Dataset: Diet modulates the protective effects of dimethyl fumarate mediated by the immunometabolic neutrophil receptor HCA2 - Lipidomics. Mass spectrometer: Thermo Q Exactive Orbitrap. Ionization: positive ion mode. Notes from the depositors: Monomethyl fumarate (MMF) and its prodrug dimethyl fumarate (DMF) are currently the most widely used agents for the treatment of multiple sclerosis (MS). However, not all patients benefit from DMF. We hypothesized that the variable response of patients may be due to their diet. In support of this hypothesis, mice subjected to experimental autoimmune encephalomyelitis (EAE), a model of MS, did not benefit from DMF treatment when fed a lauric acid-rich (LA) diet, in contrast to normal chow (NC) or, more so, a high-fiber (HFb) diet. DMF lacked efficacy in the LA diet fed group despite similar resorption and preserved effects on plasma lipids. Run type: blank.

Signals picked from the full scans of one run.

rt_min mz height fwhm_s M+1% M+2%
7.16 874.557 1.5e6 12 49 14
7.33 801.599 1.0e6 15 44 13
7.42 924.273 4.6e5 8 89 77
7.67 519.367 3.9e5 8 31 5
7.67 809.687 3.3e5 11 48 12
8.00 586.439 2.3e6 10 40 8
8.00 608.420 1.1e6 10 36 8
8.00 530.376 3.7e5 10 37 8
8.03 536.166 3.7e5 10 50 31
8.14 781.647 5.6e5 10 46 14
8.26 607.390 5.5e5 12 46 11
8.26 629.372 3.7e5 10 39 10
8.30 1197.753 3.8e5 9 91 -
8.33 1192.799 6.9e5 9 88 -
8.36 1194.814 3.4e7 9 81 35
8.36 1199.768 1.5e7 11 79 34
8.36 1215.741 1.0e7 11 81 42
8.38 1222.843 8.7e5 12 83 40
8.40 1236.836 1.1e6 10 68 30
8.40 1235.838 5.2e5 10 - -
8.43 852.556 2.6e6 10 49 13
8.43 586.436 3.5e5 8 40 -
8.45 570.545 7.0e6 10 40 8
8.45 874.538 2.3e6 10 47 14
8.45 847.601 2.1e6 10 46 14
8.45 942.525 1.1e6 10 47 13
8.45 830.574 9.2e5 10 43 16
8.45 1010.513 6.7e5 10 49 13
8.45 569.539 4.8e5 10 - -
8.45 1078.501 3.9e5 10 48 17
8.47 781.643 6.5e5 11 54 13
8.59 549.411 6.2e5 10 - -
8.63 1032.575 1.3e6 14 - -
8.63 998.286 8.1e5 8 87 104
8.63 954.558 4.4e5 14 50 -
8.63 1101.567 3.3e5 16 - -
8.65 522.595 3.9e6 12 33 10
8.65 761.126 1.7e6 13 12 -
8.65 964.588 1.6e6 15 - -
8.65 758.566 7.0e5 15 36 -
8.65 794.618 4.1e5 13 112 -
8.65 1171.934 3.9e5 9 128 -
8.65 981.577 3.9e5 14 44 -
8.65 1265.419 3.4e5 9 134 -
8.65 958.569 3.4e5 12 68 -
8.67 738.644 3.3e8 13 46 12
8.67 1498.262 1.8e7 11 90 44
8.67 737.638 1.4e7 13 - -
8.67 1476.280 4.7e6 9 78 43
8.67 755.553 3.9e6 13 54 11
8.67 776.599 2.5e6 13 52 15
8.67 1566.248 2.2e6 11 84 39
8.67 701.552 1.7e6 13 46 -
8.67 1163.438 1.5e6 11 127 -
8.67 720.634 1.4e6 11 40 -
8.67 1498.764 1.0e6 9 71 -
8.67 799.517 8.2e5 14 55 -
8.67 736.631 6.7e5 13 - -
8.67 1197.431 6.0e5 11 155 -
8.67 1515.168 5.2e5 11 133 -
8.67 1634.233 4.8e5 6 - -
8.67 890.584 4.3e5 8 52 -
8.67 1532.254 3.3e5 8 160 -
8.67 829.115 3.3e5 13 - -
8.71 760.625 9.4e7 13 44 11
8.71 828.613 1.0e7 14 46 12
8.71 759.619 4.0e6 13 - -
8.71 1129.444 3.3e6 11 116 -
8.71 896.600 2.7e6 14 49 11
8.71 1497.257 1.5e6 9 - -
8.71 845.603 1.5e6 14 50 -
8.71 818.583 1.4e6 14 40 32
8.71 777.535 1.3e6 13 36 17
8.71 842.628 8.0e5 14 62 -
8.71 797.692 7.4e5 13 - -
8.71 738.733 7.1e5 14 50 -
8.71 1231.424 6.8e5 8 87 -
8.71 1033.579 6.4e5 14 45 -
8.71 739.702 6.2e5 8 - -
8.71 913.591 5.9e5 14 62 -
8.71 1046.591 5.6e5 14 35 -
8.71 978.603 4.8e5 15 67 -
8.71 1493.185 4.4e5 12 65 -
8.71 1537.152 4.3e5 12 - -
8.71 1118.452 4.1e5 9 120 -
8.71 827.606 4.1e5 13 - -
8.71 822.595 4.0e5 14 72 -
8.71 1158.424 3.8e5 9 98 -
8.71 1299.913 3.4e5 11 - -
8.73 965.590 7.9e5 15 31 -
8.73 1100.563 6.4e5 15 - -
8.73 886.572 5.3e5 15 52 44
8.73 821.498 4.6e5 16 73 -
8.73 910.615 4.2e5 15 - -
8.87 739.598 3.7e6 17 44 12
8.87 1592.145 3.6e5 8 107 -
8.89 1502.175 1.9e6 8 75 42
8.89 1524.160 1.6e6 10 88 46
8.89 1480.195 7.7e5 10 84 48
8.89 1919.874 3.4e5 7 - -
8.91 570.545 7.2e7 16 39 8
8.91 759.585 1.9e7 16 44 -
8.91 1506.092 4.1e6 16 80 36
8.91 1484.110 2.9e6 15 76 -
8.91 1501.136 1.5e6 14 - -
8.91 2269.620 9.2e5 7 107 77
8.91 1618.042 8.7e5 12 69 53
8.91 787.616 6.3e5 9 59 17
8.91 2247.640 5.7e5 12 98 60
8.91 1483.106 4.6e5 14 - -
8.91 1487.119 4.4e5 15 - -
8.91 912.468 4.3e5 15 44 -
8.91 1686.031 4.3e5 13 90 54
8.91 780.508 3.4e5 18 41 -
8.91 1571.603 3.3e5 5 - -
8.93 786.522 8.2e6 15 43 12
8.93 1550.055 3.5e6 12 88 37
8.93 854.509 3.3e6 15 41 10
8.93 1528.073 3.1e6 12 89 40
8.93 743.562 2.3e6 16 28 -
8.93 922.497 2.1e6 16 40 15
8.93 2291.602 8.7e5 7 117 83
8.93 785.515 6.6e5 13 - -
8.93 1168.289 6.3e5 7 90 -
8.93 1505.084 6.0e5 15 - -
8.93 1550.555 5.2e5 6 53 -
8.93 844.481 4.8e5 18 51 46
8.93 1549.049 4.2e5 7 - -
8.93 1527.066 4.0e5 10 - -
8.93 2313.591 4.0e5 7 139 71
8.93 936.512 3.8e5 16 49 -
8.93 1537.107 3.6e5 7 133 -
8.93 1932.325 3.4e5 7 - -
8.93 1004.499 3.4e5 16 44 -
8.95 990.484 1.1e6 16 47 -
8.95 871.499 5.9e5 18 45 15
8.95 868.524 4.1e5 15 44 -
8.99 1126.460 3.7e5 15 51 18
9.04 761.591 2.1e6 16 18 -
9.04 1502.139 1.2e6 6 - -
9.04 1486.117 1.1e6 15 - -
9.04 1058.471 5.6e5 18 46 15
9.07 764.541 2.9e7 9 43 11
9.07 742.559 5.6e6 16 - -
9.07 569.539 4.8e6 16 - -
9.07 758.575 1.5e6 24 - -
9.07 782.567 7.2e5 19 48 -
9.07 610.539 5.9e5 11 37 -
9.07 570.592 4.8e5 16 - -
9.07 741.552 4.5e5 15 - -
9.09 763.535 2.0e6 9 - -
9.09 786.598 4.3e5 37 45 -
9.09 736.452 4.1e5 9 38 -
9.09 808.584 3.3e5 15 48 -
9.12 376.395 8.6e5 10 27 3
9.12 809.786 5.9e5 10 59 19
9.47 610.185 3.9e5 8 - -
9.51 1047.543 1.3e6 6 - -
9.54 843.579 2.8e7 24 46 -
9.54 857.594 2.2e6 24 33 -
9.54 1253.875 2.0e6 16 - -
9.54 912.572 1.8e6 31 - -
9.56 775.591 1.7e8 20 45 12
9.56 1194.384 2.1e6 12 - -
9.56 716.517 2.0e6 21 - -
9.56 1180.874 1.4e6 14 110 -
9.56 1631.179 1.2e6 9 - -
9.56 1674.127 1.1e6 12 - -
9.60 1528.697 2.3e7 12 56 -
9.60 753.682 1.1e7 16 54 -
9.60 1562.189 6.9e6 12 134 -
9.60 2281.301 6.8e6 9 166 -
9.60 1140.901 5.4e6 12 120 -
9.60 1895.009 2.7e6 11 - -
9.60 1570.679 2.5e6 15 109 -
9.60 1903.994 2.5e6 8 323 -
9.60 2348.784 2.5e6 9 104 87
9.60 1665.175 2.4e6 16 - -
9.60 753.479 1.9e6 16 - -
9.60 2259.818 1.9e6 8 - -
9.60 1947.481 1.4e6 9 125 -
9.60 1255.376 1.3e6 16 - -
9.60 1191.867 1.0e6 9 - -
9.63 753.610 2.1e9 16 46 11
9.63 752.605 1.4e8 16 - -
9.63 1506.213 1.1e8 12 85 44
9.63 1528.195 8.4e7 14 95 41
9.63 1151.893 2.3e7 16 119 -
9.63 1505.207 1.4e7 12 - -
9.63 2280.797 7.7e6 12 147 108
9.63 1185.888 6.4e6 16 141 -
9.63 751.597 5.2e6 15 - -
9.63 1938.487 4.5e6 9 142 -
9.63 1894.510 4.0e6 9 - -
9.63 1527.694 3.9e6 11 - -
9.63 1517.205 3.4e6 12 210 -
9.63 1973.487 2.8e6 11 - -
9.63 1972.981 2.6e6 12 105 -
9.63 754.705 2.6e6 12 - -
9.63 1934.478 1.7e6 11 - -
9.63 1557.675 1.7e6 12 97 -
9.63 1613.166 1.2e6 16 86 -
9.63 775.090 9.3e5 18 - -
9.66 1596.182 1.2e7 16 98 53
9.66 1527.188 9.9e6 16 - -
9.66 1596.683 4.5e6 12 258 -
9.66 1151.389 4.3e6 12 - -
9.66 778.601 3.6e6 20 - -
9.66 1605.178 1.9e6 11 - -
9.66 1595.177 1.8e6 16 - -
9.66 1185.384 1.6e6 15 - -
9.66 1194.884 1.6e6 18 - -
9.66 1182.377 1.4e6 16 102 -
9.66 1215.369 1.2e6 18 - -
9.66 753.380 1.2e6 19 - -
9.66 1526.178 1.1e6 15 - -
9.66 1639.169 1.1e6 8 - -
9.66 1216.872 1.0e6 18 - -
9.69 774.585 1.2e7 20 - -
9.69 791.566 4.8e6 21 46 -
9.69 776.094 4.4e6 20 18 -
9.69 764.601 3.6e6 18 115 -
9.69 845.585 3.4e6 24 25 -
9.69 1254.374 3.1e6 16 - -
9.69 1219.881 3.0e6 18 134 -
9.69 1664.167 3.0e6 16 - -
9.69 1181.876 2.4e6 16 59 -
9.69 1254.876 1.8e6 18 - -
9.69 1287.869 1.3e6 7 84 -
9.69 1219.374 8.5e5 16 - -
9.78 911.565 3.7e6 20 - -
9.78 860.569 3.5e6 26 45 12
9.78 833.550 2.1e6 15 34 -
9.78 842.573 1.5e6 26 - -
9.78 812.661 1.3e6 13 - -
9.78 925.582 7.4e5 12 - -
9.78 859.560 6.9e5 6 - -
9.80 979.553 2.3e6 20 49 -
9.80 858.601 6.7e5 8 - -
9.80 993.568 6.2e5 8 - -
9.80 739.647 5.4e5 16 - -
9.80 902.541 4.5e5 9 - -
9.82 1047.542 1.5e6 15 54 28
9.82 913.572 5.4e5 9 - -
9.82 1061.555 4.9e5 8 - -
9.82 1129.545 3.8e5 9 - -
9.84 1115.527 7.5e5 13 61 -
9.84 1183.515 5.4e5 9 44 -
9.84 969.528 4.2e5 8 - -
9.84 811.659 3.4e5 9 - -
9.86 1105.498 3.9e5 7 - -
9.94 1072.304 8.2e5 10 88 73
9.97 1438.036 1.4e6 10 79 44
9.97 1508.127 6.4e5 7 - -
9.97 959.487 5.0e5 13 - -
9.97 256.298 4.3e5 19 - -
9.97 750.519 4.2e5 17 - -
10.00 711.563 2.0e7 11 42 11
10.00 570.545 1.2e7 13 38 9
10.00 721.504 9.8e6 14 73 -
10.00 733.545 4.3e6 13 46 14
10.00 1375.017 1.5e6 10 - -
10.00 1383.949 1.4e6 14 - -
10.00 823.514 1.4e6 13 41 -
10.00 1464.167 1.4e6 11 93 50
10.00 710.558 1.1e6 12 - -
10.00 1422.118 1.0e6 7 - -
10.00 891.502 1.0e6 13 50 -
10.00 1395.989 9.7e5 10 69 -
10.00 1416.053 9.1e5 11 91 45
10.00 383.138 8.9e5 12 - -
10.00 1356.938 8.8e5 10 88 -
10.00 1486.148 7.9e5 11 - -
10.00 555.321 6.3e5 12 - -
10.00 1417.970 6.0e5 10 - -
10.00 2048.389 5.7e5 7 - -
10.00 1027.477 5.4e5 17 - -
10.02 663.451 6.2e8 12 47 11
10.02 1342.923 2.2e8 10 94 45
10.02 1347.877 1.4e8 12 97 44
10.02 607.388 1.1e8 12 44 8
10.02 680.477 8.7e7 12 43 11
10.02 551.326 3.4e7 12 37 8
10.02 708.509 2.6e7 16 49 12
10.02 1370.953 2.0e7 12 100 54
10.02 495.264 1.8e7 12 29 7
10.02 1325.896 1.6e7 12 95 47
10.02 723.507 1.4e7 12 44 12
10.02 1363.850 9.7e6 12 94 54
10.02 1384.946 6.3e6 12 83 44
10.02 2005.364 5.8e6 7 122 97
10.02 2010.319 5.0e6 7 142 92
10.02 439.201 4.8e6 12 30 -
10.02 755.527 3.7e6 13 40 11
10.02 753.421 1.6e6 12 43 -
10.02 611.384 9.9e5 12 49 -
10.02 736.539 8.8e5 16 55 -
10.02 569.539 7.9e5 10 - -
10.02 335.977 6.6e5 7 - -
10.02 335.726 6.5e5 7 - -
10.02 957.381 6.5e5 7 - -
10.02 821.407 5.3e5 11 - -
10.02 496.249 4.6e5 16 - -
10.02 754.522 4.4e5 17 - -
10.02 695.497 4.1e5 11 - -
10.02 336.965 4.1e5 10 - -
10.02 337.216 3.8e5 10 - -
10.06 685.433 7.5e7 16 44 11
10.06 726.459 5.1e6 16 48 14
10.06 667.441 2.9e6 12 43 -
10.06 327.076 1.3e6 12 34 -
10.06 663.527 1.2e6 13 - -
10.06 889.394 6.1e5 10 - -
10.06 840.504 4.4e5 17 - -
10.09 767.627 8.7e5 19 45 -
10.16 701.407 5.6e6 17 46 13
10.16 685.495 4.1e5 5 - -
10.16 685.372 3.7e5 5 - -
10.18 1159.840 5.6e6 5 81 33
10.18 663.499 5.2e5 5 - -
10.18 739.650 3.4e5 10 - -
10.20 1154.885 6.1e5 7 82 21
10.27 497.396 7.2e6 9 33 6
10.27 971.803 3.7e6 9 67 25
10.27 492.440 2.4e6 9 36 6
10.27 513.370 2.0e6 9 34 7
10.27 475.414 1.1e6 9 32 -
10.27 419.351 4.9e5 9 35 -
10.36 577.444 3.5e5 14 32 -
10.46 567.439 3.4e5 11 37 9
10.48 550.629 1.4e6 10 41 9
10.58 563.467 2.3e6 10 38 8
10.58 585.449 2.3e6 10 38 8
10.58 845.494 1.3e6 12 59 15
10.58 823.513 8.5e5 12 52 18
10.75 760.585 3.7e5 19 - -
10.82 684.203 2.6e7 10 65 53
10.82 651.145 6.9e5 9 62 50
10.82 429.088 5.3e5 9 32 19
11.31 537.537 1.1e6 12 38 7
11.31 559.519 1.0e6 12 39 7
11.36 571.435 4.9e5 11 39 8
11.36 786.603 4.5e5 21 50 -
11.36 1146.331 4.2e5 9 111 109
11.47 624.239 5.2e5 11 56 38
12.41 696.557 3.9e5 12 49 13
12.44 701.512 3.3e5 13 49 13
12.56 429.087 7.5e5 9 30 23
12.56 341.107 6.5e5 11 21 18
12.56 415.035 6.0e5 9 38 27
12.56 799.245 3.4e5 9 - -
12.56 385.043 3.3e5 11 32 -
12.59 758.220 1.4e8 9 74 59
12.59 725.162 1.9e6 9 64 55
12.59 503.106 1.6e6 9 51 34
12.59 741.194 7.7e5 9 71 81
12.59 367.991 5.4e5 9 27 23
12.59 299.061 4.7e5 9 - -
12.59 344.975 4.5e5 9 29 18
12.59 387.022 4.0e5 11 - -
12.59 355.068 3.5e5 9 - -
13.36 698.253 3.0e6 12 69 47
13.40 610.538 6.1e7 9 38 8
13.40 1198.087 1.6e7 9 74 30
13.40 605.583 1.1e7 9 41 9
13.40 570.545 7.3e6 9 39 9
13.40 609.532 3.8e6 11 - -
13.40 626.511 2.1e6 11 37 11
13.40 1197.081 2.0e6 8 - -
13.40 346.332 1.5e6 9 23 -
13.40 678.525 1.1e6 9 32 11
13.40 299.257 1.0e6 9 20 -
13.40 633.613 9.2e5 8 41 12
13.40 604.576 7.1e5 8 - -
13.40 569.539 5.9e5 9 - -
13.40 588.555 4.1e5 9 45 -
13.40 746.512 3.4e5 9 39 -
13.63 553.461 6.4e5 10 39 8
13.63 569.435 4.3e5 10 39 8
13.63 548.505 3.8e5 11 39 7
13.75 565.569 1.4e6 12 41 8
13.75 587.551 1.2e6 12 40 8
14.29 1294.362 5.3e5 9 123 -
14.33 832.239 8.3e7 10 80 69
14.33 815.213 6.2e5 10 71 102
14.33 799.181 4.4e5 10 - -
14.33 577.125 3.3e5 8 44 26
14.36 832.173 4.4e5 8 - -
14.36 800.181 3.8e5 9 81 25
14.38 874.263 1.0e6 10 85 69
14.38 860.270 3.3e5 7 - -
14.41 873.264 8.6e5 10 - -
14.48 1078.970 1.3e7 10 67 28
14.48 1083.925 1.1e7 12 70 30
14.48 548.537 1.5e6 12 - -
14.48 548.559 9.7e5 9 - -
14.48 548.433 5.4e5 9 - -
14.48 548.570 3.4e5 10 - -
14.50 548.502 4.0e8 10 39 8
14.50 553.457 1.1e8 9 37 7
